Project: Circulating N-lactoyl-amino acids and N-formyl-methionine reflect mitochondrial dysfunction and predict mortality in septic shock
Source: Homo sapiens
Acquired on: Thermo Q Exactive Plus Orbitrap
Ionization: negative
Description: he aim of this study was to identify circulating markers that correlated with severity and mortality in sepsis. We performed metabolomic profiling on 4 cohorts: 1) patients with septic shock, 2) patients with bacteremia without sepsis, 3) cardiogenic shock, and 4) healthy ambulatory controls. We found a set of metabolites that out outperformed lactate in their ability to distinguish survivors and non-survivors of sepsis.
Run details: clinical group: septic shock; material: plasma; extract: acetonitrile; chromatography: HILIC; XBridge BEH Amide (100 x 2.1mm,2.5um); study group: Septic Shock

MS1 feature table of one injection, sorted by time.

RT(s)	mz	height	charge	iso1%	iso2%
538	191.012	1.6e5	-	-	-
539	583.913	5.1e4	-	-	-
540	344.013	4.7e4	-	-	-
543	191.013	1.5e5	-	-	-
544	344.017	6.5e4	-	-	-
547	155.002	8.8e5	-	-	-
547	83.025	5.3e5	-	-	-
549	342.000	5.6e5	1	11	-
549	190.036	2.1e5	-	-	-
549	191.011	1.4e5	-	-	-
549	425.999	1.2e5	-	-	-
549	508.001	5.9e4	-	-	-
551	294.994	1.9e5	-	-	-
551	485.936	5.9e4	-	-	-
551	191.032	5.2e4	-	-	-
552	343.973	6.1e4	-	-	-
555	136.033	2.8e5	-	-	-
556	191.013	1.2e5	-	-	-
561	380.935	5.5e4	-	-	-
562	191.108	8.8e4	-	-	-
562	112.041	8.5e4	-	-	-
568	155.002	8.4e5	-	-	-
570	200.987	1.3e5	-	-	-
579	99.009	5.1e4	-	-	-
583	174.947	3.7e5	-	-	-
584	96.960	2.1e5	-	-	-
591	155.002	8.3e5	-	-	-
592	78.959	7.0e5	-	-	-
600	191.031	6.7e4	-	-	-
611	165.019	4.9e4	-	-	-
618	122.025	1.1e5	-	-	-
620	155.002	8.2e5	-	-	-
649	122.025	9.9e4	-	-	-
664	78.959	5.8e5	-	-	-
664	278.932	4.6e4	-	-	-
672	364.961	7.7e4	-	-	-
674	155.002	8.2e5	-	-	-
674	111.009	6.7e5	-	-	-
674	122.025	1.0e5	-	-	-
675	223.020	1.3e5	-	-	-
675	256.950	5.5e4	-	-	-
679	191.012	7.4e4	-	-	-
680	135.030	2.1e5	-	-	-
693	103.040	3.2e5	-	-	-
695	191.012	6.5e4	-	-	-
695	191.029	6.4e4	-	-	-
696	305.023	8.4e4	-	-	-
699	122.025	9.1e4	-	-	-
700	191.012	6.8e4	-	-	-
717	246.950	5.1e4	-	-	-
720	234.914	9.0e4	-	-	-
721	191.029	6.6e4	-	-	-
737	252.925	1.3e5	-	-	-
745	191.011	7.1e4	-	-	-
747	191.013	6.3e4	-	-	-
786	135.030	1.4e5	-	-	-
792	135.030	1.2e5	-	-	-
803	216.854	6.4e4	-	-	-
807	99.926	1.2e5	-	-	-
807	255.881	7.6e4	-	-	-
808	272.884	8.8e5	-	-	-
808	192.911	3.0e5	-	-	-
808	143.916	2.3e5	-	-	-
808	273.891	1.9e5	-	-	-
809	273.883	1.8e5	-	-	-
820	270.889	4.6e4	-	-	-
823	196.910	7.5e4	-	-	-
824	284.920	6.4e4	-	-	-
827	135.030	1.1e5	-	-	-
828	350.861	1.5e5	-	-	-
832	135.030	1.1e5	-	-	-
832	274.881	7.8e4	-	-	-
833	195.906	9.0e5	-	-	-
838	196.904	2.3e5	-	-	-
838	233.978	5.5e4	-	-	-
841	132.020	5.3e4	-	-	-
842	156.991	4.9e5	-	-	-
844	199.007	1.0e5	-	-	-
844	234.976	7.1e4	-	-	-
848	293.176	3.7e5	1	17	-
848	90.010	1.3e5	-	-	-
848	467.141	4.8e4	-	-	-
849	248.974	1.3e5	-	-	-
850	370.869	5.4e4	1	27	-
852	103.040	3.0e5	-	-	-
853	265.148	1.1e5	-	-	-
853	199.171	7.6e4	-	-	-
854	122.025	1.2e5	-	-	-
854	227.202	9.4e4	-	-	-
856	325.185	1.8e5	1	15	-
856	311.169	1.3e5	-	-	-
856	87.020	9.2e4	-	-	-
856	281.249	6.8e4	-	-	-
856	241.218	6.1e4	-	-	-
857	283.265	8.5e5	1	20	-
857	91.030	3.6e5	-	-	-
857	286.912	2.4e5	-	-	-
857	92.026	1.4e5	-	-	-
857	118.041	1.3e5	-	-	-
857	106.041	1.3e5	-	-	-
857	304.928	1.2e5	-	-	-
857	250.982	1.0e5	-	-	-
857	220.971	9.8e4	-	-	-
857	244.961	9.6e4	-	-	-
857	134.047	8.5e4	-	-	-
857	130.041	8.5e4	-	-	-
857	339.200	8.4e4	-	-	-
857	120.057	8.0e4	-	-	-
857	144.057	6.6e4	-	-	-
857	116.025	6.0e4	-	-	-
857	285.990	5.1e4	-	-	-
857	235.122	5.0e4	-	-	-
858	227.005	4.5e5	-	-	-
858	352.213	9.4e4	-	-	-
858	142.041	6.4e4	-	-	-
858	329.031	6.2e4	-	-	-
858	132.057	4.8e4	-	-	-
859	166.984	8.7e5	1	3	-
859	110.036	4.6e4	-	-	-
863	167.983	8.9e4	-	-	-
865	391.289	6.6e4	1	23	-
866	232.979	5.8e5	-	-	-
866	174.955	3.7e5	-	-	-
866	119.035	3.3e5	-	-	-
866	167.021	2.0e5	-	-	-
866	262.955	6.4e4	-	-	-
866	168.981	6.0e4	-	-	-
867	232.925	6.5e5	-	-	-
867	173.958	5.8e5	1	15	-
867	292.946	1.7e5	-	-	-
867	233.924	9.3e4	-	-	-
867	234.922	6.2e4	-	-	-
867	114.980	5.3e4	-	-	-
869	181.010	3.0e5	-	-	-
870	116.973	5.5e4	-	-	-
873	313.931	9.8e4	-	-	-
875	220.945	6.1e4	-	-	-
878	118.918	1.2e5	-	-	-
881	246.981	1.3e5	-	-	-
882	204.971	9.2e4	-	-	-
882	313.053	8.3e4	-	-	-
882	116.973	6.7e4	-	-	-
882	248.987	6.4e4	-	-	-
883	254.961	2.0e5	-	-	-
884	114.934	1.8e5	-	-	-
884	288.909	9.6e4	-	-	-
884	155.947	8.4e4	-	-	-
884	374.328	7.1e4	-	-	-
887	156.944	5.6e4	-	-	-
888	99.926	4.8e4	-	-	-
890	117.929	4.0e5	1	8	-
890	236.953	1.4e5	-	-	-
891	83.025	6.7e5	-	-	-
891	209.934	1.3e5	-	-	-
891	118.927	1.1e5	-	-	-
891	256.962	1.1e5	-	-	-
891	252.925	6.3e4	-	-	-
892	154.948	8.2e5	-	-	-
892	196.995	6.6e5	1	4	7
892	310.902	2.4e5	-	-	-
892	292.892	2.1e5	-	-	-
892	179.038	1.8e5	-	-	-
892	418.902	1.1e5	-	-	-
892	311.902	6.6e4	-	-	-
892	348.935	6.5e4	1	26	-
892	293.891	5.2e4	-	-	-
894	414.876	5.9e4	-	-	-
894	474.843	5.7e4	-	-	-
895	73.030	5.6e5	-	-	-
895	122.025	1.2e5	-	-	-
895	396.866	7.2e4	1	28	-
895	221.031	7.0e4	-	-	-
895	360.935	5.0e4	-	-	-
896	336.899	4.6e5	1	21	-
896	300.968	1.5e5	-	-	-
896	144.067	4.8e4	-	-	-
898	210.932	4.4e5	-	-	-
898	335.903	1.1e5	-	-	-
898	197.994	7.0e4	-	-	-
899	91.030	2.8e5	-	-	-
899	197.093	7.1e4	-	-	-
901	340.924	1.4e5	1	20	-
901	259.921	7.5e4	-	-	-
901	338.895	6.2e4	-	-	-
901	211.932	4.9e4	-	-	-
903	258.921	4.2e5	-	-	-
903	198.955	1.2e5	-	-	-
903	171.067	4.7e4	-	-	-
904	339.928	5.0e4	-	-	-
907	276.932	2.0e5	-	-	-
907	235.954	1.9e5	-	-	-
907	116.973	8.4e4	-	-	-
908	257.925	1.1e5	-	-	-
908	275.936	4.8e4	-	-	-
909	180.952	4.6e4	-	-	-
912	89.025	8.1e5	-	-	-
912	91.030	3.2e5	-	-	-
912	176.984	9.1e4	-	-	-
913	102.038	7.5e4	-	-	-
916	182.989	8.3e4	-	-	-
916	239.060	7.5e4	-	-	-
917	91.030	3.8e5	-	-	-
917	212.075	2.3e5	1	13	-
917	222.991	8.8e4	-	-	-
917	194.940	5.8e4	-	-	-
917	98.949	5.5e4	-	-	-
919	311.169	1.2e5	-	-	-
919	339.200	7.0e4	1	23	-
920	101.061	8.4e5	-	-	-
920	114.936	8.1e4	-	-	-
920	298.914	5.6e4	-	-	-
921	83.025	9.7e5	-	-	-
921	119.017	8.1e5	-	-	-
921	76.970	3.3e5	-	-	-
921	95.981	1.2e5	-	-	-
923	143.108	1.4e5	-	-	-
923	159.010	9.4e4	-	-	-
923	134.973	9.1e4	-	-	-
923	116.960	7.7e4	-	-	-
923	135.971	7.7e4	-	-	-
924	255.233	4.5e5	1	18	-
924	283.265	3.0e5	1	19	-
924	84.009	1.6e5	-	-	-
924	230.013	1.4e5	-	-	-
924	325.185	1.1e5	-	-	-
924	77.015	6.2e4	-	-	-
924	122.968	6.0e4	-	-	-
925	83.025	1.0e6	-	-	-
925	85.005	9.4e5	1	2	-
925	97.041	4.4e5	1	5	-
925	91.030	4.3e5	-	-	-
925	93.010	2.9e5	1	6	5
925	100.986	2.5e5	-	-	-
925	112.986	1.6e5	-	-	-
925	87.045	1.5e5	-	-	-
925	191.108	1.0e5	-	-	-
925	281.249	8.1e4	1	19	-
925	101.981	5.8e4	-	-	-
925	171.139	5.5e4	-	-	-
925	139.976	5.1e4	-	-	-
925	74.962	4.8e4	-	-	-
925	146.966	4.7e4	-	-	-
925	119.947	4.6e4	-	-	-
